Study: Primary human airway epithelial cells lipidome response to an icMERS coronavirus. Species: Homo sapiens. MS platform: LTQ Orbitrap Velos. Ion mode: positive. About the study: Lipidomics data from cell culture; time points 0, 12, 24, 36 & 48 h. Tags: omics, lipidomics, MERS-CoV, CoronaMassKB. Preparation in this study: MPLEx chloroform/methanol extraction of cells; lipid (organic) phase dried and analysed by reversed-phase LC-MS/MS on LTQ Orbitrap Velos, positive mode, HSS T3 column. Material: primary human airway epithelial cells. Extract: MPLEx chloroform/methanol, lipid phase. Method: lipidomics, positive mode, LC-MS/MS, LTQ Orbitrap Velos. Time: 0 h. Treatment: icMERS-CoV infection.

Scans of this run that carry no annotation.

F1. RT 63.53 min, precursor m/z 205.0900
#Product m/z	Int.
106.8901	999
163.9679	884
187.1064	755
200.1377	680
114.1369	673

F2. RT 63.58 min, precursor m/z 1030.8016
#Product m/z	Int.
723.5560	999
428.2780	584
1012.8987	330
687.7855	287
625.6188	160
749.6229	93
448.1213	83
454.2525	77
995.8928	75
971.7704	63
1013.8031	61
970.7642	57
955.0067	55
426.1844	51

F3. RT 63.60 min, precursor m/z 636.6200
#Product m/z	Int.
618.6599	999
337.2788	279
619.6440	154
281.2135	129
352.2860	52

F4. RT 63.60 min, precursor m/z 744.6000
#Product m/z	Int.
603.6334	999
184.0480	138
392.3228	104
378.3192	77
726.7109	69
364.3106	63
406.3405	46

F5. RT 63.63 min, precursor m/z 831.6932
#Product m/z	Int.
184.0938	999
814.8119	437
185.0426	131
647.7795	65

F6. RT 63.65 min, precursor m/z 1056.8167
#Product m/z	Int.
454.2511	999
1038.8263	406
749.6877	246
468.3323	216
482.5135	173
757.6920	130
452.3405	124
996.7218	114
455.1759	114
356.2792	98
480.4901	86
801.7095	82
605.7657	76
603.6371	75

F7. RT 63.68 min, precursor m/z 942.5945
#Product m/z	Int.
769.5309	999
691.4829	762
356.1400	646
561.3705	616
457.3539	561
483.3729	484
924.8462	401
353.1758	399
923.8927	378
325.1454	278
429.3010	275
613.5067	216
882.7352	211
249.1321	200

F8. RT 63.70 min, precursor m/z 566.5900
#Product m/z	Int.
267.3000	999
548.6675	188
300.3546	155
281.3501	47
309.3639	43
310.3486	41

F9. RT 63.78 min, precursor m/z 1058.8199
#Product m/z	Int.
1040.8774	999
482.4100	534
454.3043	478
472.1626	340
577.7410	320
468.3905	282
498.4126	258
802.4784	221
1041.7019	218
446.2498	202
456.3391	200
1022.9949	187
750.6582	186
428.2973	185

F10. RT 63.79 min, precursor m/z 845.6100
#Product m/z	Int.
660.7164	999
184.0479	146
659.7303	118

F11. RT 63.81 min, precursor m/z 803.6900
#Product m/z	Int.
184.0693	999
785.7766	282
185.0770	174
662.7565	72
186.0388	71

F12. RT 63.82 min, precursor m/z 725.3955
#Product m/z	Int.
364.3062	999
390.3336	756
708.6860	699
352.4185	676
709.5420	432
363.3339	341
339.9361	219
334.3992	202
707.7676	188
666.6097	153
682.6160	141
337.3764	120
388.4603	94
594.7280	81

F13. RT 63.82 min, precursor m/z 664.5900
#Product m/z	Int.
608.4736	999
341.3541	547
647.6405	259
629.6514	168
646.7150	153
552.3732	145
607.5386	140
289.2405	87
363.3421	54

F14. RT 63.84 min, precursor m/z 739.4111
#Product m/z	Int.
370.4371	999
365.3779	784
722.5511	306
347.4026	226
340.0204	176
721.7593	164
618.6674	61
720.5719	60
608.8416	48

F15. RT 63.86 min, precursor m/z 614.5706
#Product m/z	Int.
483.5322	999
482.5324	197
132.1382	179
264.2678	171
133.1418	61
357.0640	44
399.4006	42

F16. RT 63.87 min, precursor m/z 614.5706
#Product m/z	Int.
579.5863	999
341.3199	671
313.2373	531
597.6030	468
596.6784	255
595.7151	154
415.3061	95
357.1789	89
358.0309	74
484.4755	73
371.4490	63
551.7538	47
359.1353	42
356.1385	40

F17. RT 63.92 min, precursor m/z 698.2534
#Product m/z	Int.
221.0841	999
225.0426	980
239.0946	699
149.0446	672
299.0612	575
295.1027	360
281.0506	309
167.0551	211
369.1212	150
355.0692	116
313.1132	81
207.0319	58
227.0216	40

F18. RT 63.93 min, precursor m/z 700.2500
#Product m/z	Int.
221.0839	999
225.0424	956
149.0445	772
239.0944	677
299.0610	448
295.1027	357
223.0804	339
227.0385	281
301.0581	272
167.0550	272
222.0842	270
281.0504	261
226.0424	255
241.0911	207

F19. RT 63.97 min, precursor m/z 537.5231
#Product m/z	Int.
520.0507	999
281.1660	587
504.0713	308
282.1831	263
225.2442	155
297.2279	107
263.1994	96
495.4891	90
239.2397	84
299.3300	75
155.0646	74
396.4660	59
141.0735	51
283.3235	48

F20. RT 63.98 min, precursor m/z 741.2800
#Product m/z	Int.
294.3146	999
266.2838	639
371.4060	229
370.4036	188
295.3175	178
267.2878	148
106.8930	53
546.5380	48
398.3966	47
482.2674	44
533.9866	41

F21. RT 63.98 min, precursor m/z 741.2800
#Product m/z	Int.
371.4330	999
266.2840	878
295.2711	517
365.3969	308
723.7094	266
722.8409	259
698.6527	250
609.8833	248
724.4838	184
682.6414	165
681.6991	161
403.3050	138
322.3942	121
378.4264	114

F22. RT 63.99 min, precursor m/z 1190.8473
#Product m/z	Int.
1028.9994	999
588.4488	783
704.7983	757
703.8926	562
1173.0225	511
686.8785	424
562.2124	336
685.9208	335
1061.1532	221
1029.9745	213
895.7556	210
585.3185	193
1159.3131	186
604.3241	173

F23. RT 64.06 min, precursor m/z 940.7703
#Product m/z	Int.
282.2516	999
922.9497	145
880.8409	73
308.3704	67
924.0702	60
378.2663	56
921.8197	49
658.6240	49
310.3200	47
561.6074	41

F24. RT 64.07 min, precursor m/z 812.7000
#Product m/z	Int.
184.0691	999
794.7698	359
753.6892	192
725.6775	165
812.7007	157
632.6094	129
671.7465	101
392.3370	100
391.3940	87
390.3682	82
208.0291	69
627.7172	55
629.5002	48
423.4709	45

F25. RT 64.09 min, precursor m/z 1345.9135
#Product m/z	Int.
1328.1433	999
743.5623	684
1286.2504	672
1314.3936	516
1118.9067	514
745.3386	462
688.4982	369
965.8359	348
519.1888	342
686.4417	332
1310.4392	310
562.3411	297
1019.1934	287
710.3012	264

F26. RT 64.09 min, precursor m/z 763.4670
#Product m/z	Int.
184.0730	999
185.0766	248
294.3148	181
186.0775	146
640.5987	90
322.0125	65
95.0855	53
97.1009	49
109.1008	42

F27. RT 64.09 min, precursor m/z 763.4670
#Product m/z	Int.
408.4278	999
390.4247	557
747.2595	486
407.4541	361
184.0055	324
322.0118	278
640.6976	276
389.3671	159
579.6116	112
294.3529	107
185.0834	103
666.7345	86
665.7693	84
745.7012	82

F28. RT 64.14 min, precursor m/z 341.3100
#Product m/z	Int.
285.3204	999
267.3036	573
95.1132	343
123.1615	255
97.1123	227
109.0887	204
249.2675	204
111.1193	194
83.1178	153
137.1113	145
323.3839	103
85.0856	90
151.1428	79
125.1338	78

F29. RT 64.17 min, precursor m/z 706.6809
#Product m/z	Int.
184.0174	999
648.6359	815
630.7303	649
688.7572	473
565.6781	213
687.7522	137
580.5060	117
689.7120	113
579.5252	87
690.5906	45
671.7601	44
649.6937	42

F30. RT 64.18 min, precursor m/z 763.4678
#Product m/z	Int.
407.4420	999
389.4258	459
184.0286	434
746.5142	248
321.9979	216
745.8767	123
578.7079	116
185.0343	115
622.7368	86
665.6804	76
186.1604	41

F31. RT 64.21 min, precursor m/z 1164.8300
#Product m/z	Int.
660.8256	999
562.4696	490
606.5541	404
1003.0839	379
561.6232	376
589.6888	345
678.5757	333
1147.1565	278
578.5802	278
641.8746	267
1148.1044	237
1120.9717	231
648.7964	228
436.3473	223

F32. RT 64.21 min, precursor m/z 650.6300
#Product m/z	Int.
632.7304	999
633.7863	90
631.8892	68
558.5939	42

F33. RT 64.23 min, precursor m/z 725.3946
#Product m/z	Int.
351.3622	999
708.4712	386
707.8218	369
333.3548	251
339.9777	220
706.6844	194
681.5913	148
666.6484	108
669.6487	84
682.6433	63
364.3530	60
390.3816	57
608.8776	44

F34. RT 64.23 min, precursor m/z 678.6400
#Product m/z	Int.
184.0728	999
660.6190	183
264.2690	146
133.0858	112
297.9697	66
441.0499	61
159.0403	59
342.7817	57
603.0722	55
415.8639	54

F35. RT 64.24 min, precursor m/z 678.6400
#Product m/z	Int.
660.6909	999
661.5834	559
643.7388	148
341.3287	140
377.3175	71
622.3380	65
184.0539	64
642.9213	44

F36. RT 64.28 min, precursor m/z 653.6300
#Product m/z	Int.
635.6744	999
636.6735	205
298.3095	69
597.5721	57
297.3041	54
312.3438	53
522.6941	45
634.8164	44

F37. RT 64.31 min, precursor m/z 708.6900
#Product m/z	Int.
690.7598	999
650.4729	796
663.5012	439
691.5995	340
632.7887	289
631.8852	160
184.0954	140
673.8560	94
648.7936	78
689.8031	70
665.5305	65
651.5140	64
606.7589	60
464.5696	59

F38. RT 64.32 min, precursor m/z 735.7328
#Product m/z	Int.
183.9992	999
648.6344	857
594.7281	669
630.6314	644
717.7731	222
185.0224	187
718.7489	155
594.0814	117
649.3529	84
716.7805	77
550.5548	62
675.6833	51

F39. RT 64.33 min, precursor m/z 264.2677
#Product m/z	Int.
132.0814	999
133.1629	663
246.2216	195
247.2456	109
135.1771	78
96.0885	65
204.1377	48

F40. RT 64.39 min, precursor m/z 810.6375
#Product m/z	Int.
390.2876	999
421.4094	382
751.5956	340
792.6752	275
446.3703	243
418.3203	201
630.6868	129
472.4036	95
393.3533	66
627.6232	52
184.0103	50
392.2542	48
669.7723	47
365.3097	45

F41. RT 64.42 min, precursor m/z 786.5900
#Product m/z	Int.
183.9989	999
645.6662	720
392.2858	206
393.2943	200
768.6354	162
391.2847	150
390.3050	121
394.3318	114
395.4149	51
396.4046	48
447.3626	46
448.4542	42

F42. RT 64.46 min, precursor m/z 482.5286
#Product m/z	Int.
254.2871	999
268.3126	760
370.4537	408

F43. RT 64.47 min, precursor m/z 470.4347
#Product m/z	Int.
470.4347	999
338.3771	7
451.5052	6

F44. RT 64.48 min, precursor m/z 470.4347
#Product m/z	Int.
338.3804	999
451.6904	568
453.4828	286

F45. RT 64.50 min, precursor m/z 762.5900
#Product m/z	Int.
184.0771	999
185.0641	193
621.7306	176
577.6111	121
186.0372	60
744.7556	42

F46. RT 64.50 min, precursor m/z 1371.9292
#Product m/z	Int.
1354.2264	999
1312.4432	870
823.5699	513
1336.4325	483
701.8782	367
767.9205	329
783.6068	328
1328.6527	325
811.9360	323
1327.5347	274
550.6901	273
1296.2231	270
749.8401	260
879.8495	241

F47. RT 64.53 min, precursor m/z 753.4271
#Product m/z	Int.
379.3940	999
736.3010	408
361.4376	370
340.0434	204
390.2858	95
697.7407	73
391.3791	73
734.8607	47

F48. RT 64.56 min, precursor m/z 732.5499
#Product m/z	Int.
184.0240	999
591.6511	319
392.3320	272
364.2708	256
393.3228	233
714.7219	149
713.8046	97
394.3272	86
369.3827	73
365.2990	64
340.3583	53
420.3680	40

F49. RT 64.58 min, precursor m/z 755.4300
#Product m/z	Int.
379.4224	999
381.4501	587
738.5219	587
737.8284	481
380.4284	412
364.3303	393
361.4016	334
391.3812	296
365.3360	285
363.4224	264
390.3671	235
392.4035	228
736.8416	160
362.4001	140

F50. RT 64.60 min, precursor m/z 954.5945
#Product m/z	Int.
936.9425	999
781.6061	979
392.2534	887
561.3992	757
393.2402	746
859.6426	527
935.9800	485
483.4157	405
894.7799	393
325.1791	390
703.4751	383
353.2550	337
339.2963	313
457.3593	283

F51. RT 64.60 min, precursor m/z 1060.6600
#Product m/z	Int.
1042.9949	999
406.3422	905
434.3414	786
1001.0717	512
1042.1733	449
472.3703	397
1043.9105	322
474.3405	281
432.3757	263
483.2788	262
1002.9221	240
392.3398	237
456.3975	224
457.3006	220

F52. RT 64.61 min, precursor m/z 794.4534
#Product m/z	Int.
735.5933	999
751.6058	742
670.6976	505
614.7104	467
653.6372	371
264.2554	239
632.7034	176
184.0803	154
776.7692	150
616.8044	101
495.2946	99
521.5875	82
609.7048	79
696.7128	77

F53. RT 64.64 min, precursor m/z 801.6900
#Product m/z	Int.
184.0499	999
660.7502	246
783.7523	198
185.0218	42

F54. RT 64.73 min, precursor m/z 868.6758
#Product m/z	Int.
184.0188	999
683.6838	341
809.7493	224
808.7704	111
850.8502	108
496.6849	62

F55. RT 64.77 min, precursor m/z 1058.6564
#Product m/z	Int.
963.7191	999
482.4251	859
996.0492	586
497.3259	534
751.7240	484
454.2414	477
428.2867	457
468.4509	417
448.3910	413
599.4413	402
470.2731	389
325.1956	357
350.3337	348
1002.2834	337

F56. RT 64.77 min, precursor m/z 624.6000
#Product m/z	Int.
606.6847	999

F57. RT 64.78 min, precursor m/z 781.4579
#Product m/z	Int.
390.2867	999
391.2731	912
737.5961	530
738.5922	514
722.5675	440
763.7319	427
392.3212	404
656.7455	225
721.5745	197
640.6705	139
762.7888	119
657.6744	115
606.6132	108
683.7534	101

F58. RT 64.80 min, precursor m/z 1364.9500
#Product m/z	Int.
1347.3510	999
1305.0095	667
762.5953	563
1127.2515	472
452.3063	352
786.2091	318
1159.1235	298
1062.0721	296
840.8604	290
721.5958	257
1030.9270	241
1287.0635	235
868.7122	234
1030.3215	223

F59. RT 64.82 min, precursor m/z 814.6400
#Product m/z	Int.
184.0641	999
629.7736	135
673.7180	104
796.8290	99
185.1701	74

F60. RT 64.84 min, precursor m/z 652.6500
#Product m/z	Int.
634.6405	999
652.6493	271
285.2980	240
284.2947	172
267.2873	133
633.6357	115
266.2839	101
286.2996	87
616.6314	65
268.2636	47
303.3086	41

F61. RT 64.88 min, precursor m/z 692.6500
#Product m/z	Int.
184.0730	999
674.6414	707
341.3030	90
391.3212	86
282.2798	84
264.2685	79
310.3081	56
123.1159	53
657.5905	46
109.1007	42
308.2961	42
106.8897	41
95.0854	41

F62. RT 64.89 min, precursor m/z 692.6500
#Product m/z	Int.
675.7000	999
674.7642	994
657.7131	738
391.4353	156
341.3895	120
656.7164	84
184.0491	78
551.4990	53
339.2584	44
369.3751	42

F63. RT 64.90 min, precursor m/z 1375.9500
#Product m/z	Int.
1172.8743	999
1358.1229	866
1358.8787	578
1315.5947	531
773.5568	389
772.6061	370
1274.2990	368
872.6113	358
1010.9767	341
632.7229	257
789.6462	256
564.4149	220
1203.8813	219
755.0396	219

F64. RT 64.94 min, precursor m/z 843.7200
#Product m/z	Int.
184.0706	999
658.6863	329
825.8132	259
185.0921	166
186.0522	45

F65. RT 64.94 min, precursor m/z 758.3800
#Product m/z	Int.
184.0729	999
367.3201	166
395.3516	120
758.3824	106

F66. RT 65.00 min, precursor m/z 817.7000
#Product m/z	Int.
184.0083	999
632.6508	260
799.7694	231
185.0065	223
186.0122	69

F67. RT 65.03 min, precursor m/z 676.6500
#Product m/z	Int.
658.7431	999
657.8340	547
646.7866	125
645.7958	119
328.3723	110
310.3734	89
300.3554	83
292.3446	79
282.3363	76
264.3166	72
659.4551	68

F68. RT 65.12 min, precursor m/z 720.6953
#Product m/z	Int.
702.7859	999
184.0088	576
579.5753	441
662.7759	431
703.7850	372
644.6779	314
423.5029	88
684.8889	85
685.7853	80
451.3562	75
601.5967	68
577.4643	65
421.1249	60
605.6219	55

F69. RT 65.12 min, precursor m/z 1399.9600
#Product m/z	Int.
851.8236	999
824.4937	950
823.6300	802
850.7322	647
822.6487	527
852.6891	441
549.4637	337
849.9806	313
576.6824	279
825.5956	246
578.6431	231
853.6691	227
822.0265	199
806.1439	187

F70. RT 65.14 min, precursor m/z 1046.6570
#Product m/z	Int.
873.6971	999
550.6698	848
561.4194	703
795.6090	680
587.4194	620
665.5236	459
325.2527	447
483.2329	428
429.3184	396
496.6948	376
353.2854	329
457.3729	326
1028.2504	326
406.3152	301

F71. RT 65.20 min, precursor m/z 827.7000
#Product m/z	Int.
184.0306	999
809.7820	308
686.7972	118

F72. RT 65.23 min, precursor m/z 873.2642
#Product m/z	Int.
688.7833	999
687.7024	500
854.9637	344
183.9902	259
855.8755	256
813.8157	174
814.7307	84
812.8823	73
815.6823	58
856.7297	54
599.6218	53
575.2521	50
576.4708	46
863.9117	44

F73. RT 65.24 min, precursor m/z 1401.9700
#Product m/z	Int.
1384.4020	999
827.5726	500
755.5233	375
1135.9364	348
1129.1473	345
573.6341	327
841.9041	323
566.3472	311
904.9067	304
853.7803	266
547.4281	242
1062.8038	220
1385.0795	210
824.6025	198

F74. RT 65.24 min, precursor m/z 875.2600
#Product m/z	Int.
690.7758	999
815.4021	546
689.7352	472
601.7626	398
857.7419	391
856.8126	360
816.6512	285
575.6856	196
839.8328	185
858.8418	184
619.7991	131
806.0413	129
840.8484	127
734.7887	114

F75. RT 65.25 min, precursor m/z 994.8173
#Product m/z	Int.
497.5475	999
498.5514	783
434.2451	731
499.5536	313
496.5450	259
406.2123	221
407.2162	114
106.8891	92
655.9900	78
936.8100	68
295.2101	67
330.6904	64
125.1670	62
601.3511	62

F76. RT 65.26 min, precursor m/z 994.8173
#Product m/z	Int.
434.3629	999
499.6949	897
406.2852	396
977.0369	186
378.2415	147
625.9171	142
407.3355	140
656.5649	99
435.3408	93
408.3338	91
308.2756	88
977.8569	83
934.9192	73
603.7902	56

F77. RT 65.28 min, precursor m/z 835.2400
#Product m/z	Int.
355.0691	999
356.0696	995
357.0667	893
149.0445	770
299.0611	680
221.0839	633
184.0731	630
239.0943	463
358.0674	441
285.0089	381
652.5991	374
300.0618	373
281.0501	363
301.0582	322

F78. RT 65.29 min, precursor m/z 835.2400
#Product m/z	Int.
357.0699	999
356.0695	928
355.0968	777
776.7722	742
358.0880	542
504.1756	219
281.0510	217
505.2075	214
506.2452	204
266.9898	188
282.0236	171
283.0009	169
818.1594	156
432.2219	129

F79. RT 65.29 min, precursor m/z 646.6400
#Product m/z	Int.
265.2714	999
264.2680	793
646.6455	383
266.2742	338
283.2821	211
628.6309	198
282.2786	169
253.2713	113
252.2685	92
284.2844	77
279.2868	46
616.6298	45

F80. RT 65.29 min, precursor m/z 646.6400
#Product m/z	Int.
628.7119	999
265.2480	290
264.2509	209
616.7084	152
266.2406	121
627.9424	60

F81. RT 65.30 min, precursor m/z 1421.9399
#Product m/z	Int.
847.5250	999
849.5404	939
875.5381	465
821.5049	392
573.5619	341
575.5416	338
601.5797	195
547.5131	156
848.6271	44
829.4927	41

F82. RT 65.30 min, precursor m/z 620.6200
#Product m/z	Int.
265.2713	999
264.2680	731
266.2741	359
283.2821	209
602.6179	162
253.2713	146
282.2785	140
252.2683	95
284.2845	85
254.2746	46

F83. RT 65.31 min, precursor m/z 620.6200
#Product m/z	Int.
602.6624	999
265.2711	343
264.2844	222
266.2981	173
590.7138	136
603.4059	45

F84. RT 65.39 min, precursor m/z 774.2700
#Product m/z	Int.
184.0730	999
225.0425	689
221.0840	652
149.0446	490
239.0946	477
299.0612	290
222.0841	185
295.1026	182
223.0802	170
281.0504	155
301.0577	148
226.0425	146
167.0548	138
241.0913	135

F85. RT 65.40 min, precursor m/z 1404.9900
#Product m/z	Int.
575.5228	999
1386.5293	723
1347.1746	667
819.0100	536
764.6223	476
1369.2269	437
832.6653	291
803.1599	288
624.4253	276
525.7365	273
588.6550	253
741.7084	252
1060.9681	205
1345.4989	203

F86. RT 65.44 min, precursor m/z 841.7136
#Product m/z	Int.
183.9930	999
657.6399	436
701.7140	263
824.8612	254
184.9483	137

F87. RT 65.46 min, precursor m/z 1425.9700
#Product m/z	Int.
850.5480	999
851.5822	996
575.7548	573
865.6102	521
849.6770	496
852.7377	335
879.7291	322
877.6215	314
577.6833	294
878.6404	291
837.5726	262
576.5419	259
853.5350	238
561.6659	205

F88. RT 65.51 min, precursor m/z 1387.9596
#Product m/z	Int.
1370.1940	999
1371.0188	586
603.7063	433
429.8904	397
644.4574	284
794.7428	271
826.7594	240
867.6770	233
843.6713	230
1369.4929	223
533.4536	220
762.9702	216
353.3642	202
325.1727	184

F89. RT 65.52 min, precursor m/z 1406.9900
#Product m/z	Int.
1389.3840	999
1373.3243	721
832.5603	690
575.8861	668
1139.7512	446
1389.9972	429
1180.0292	419
805.6627	414
1203.4215	394
826.9437	368
1023.2274	367
821.2865	366
737.5899	359
856.9646	344

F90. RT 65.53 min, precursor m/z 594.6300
#Product m/z	Int.
576.6846	999
577.6295	295
310.3253	281
309.3298	183
536.7182	174
267.2784	168
295.3559	147
323.3571	110
239.2572	86
311.3542	62
559.6637	49

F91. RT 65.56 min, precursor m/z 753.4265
#Product m/z	Int.
379.4395	999
736.2384	527
361.3387	442
339.9907	274
390.3431	234
391.3900	139
735.0912	96
709.5908	76
697.6292	46
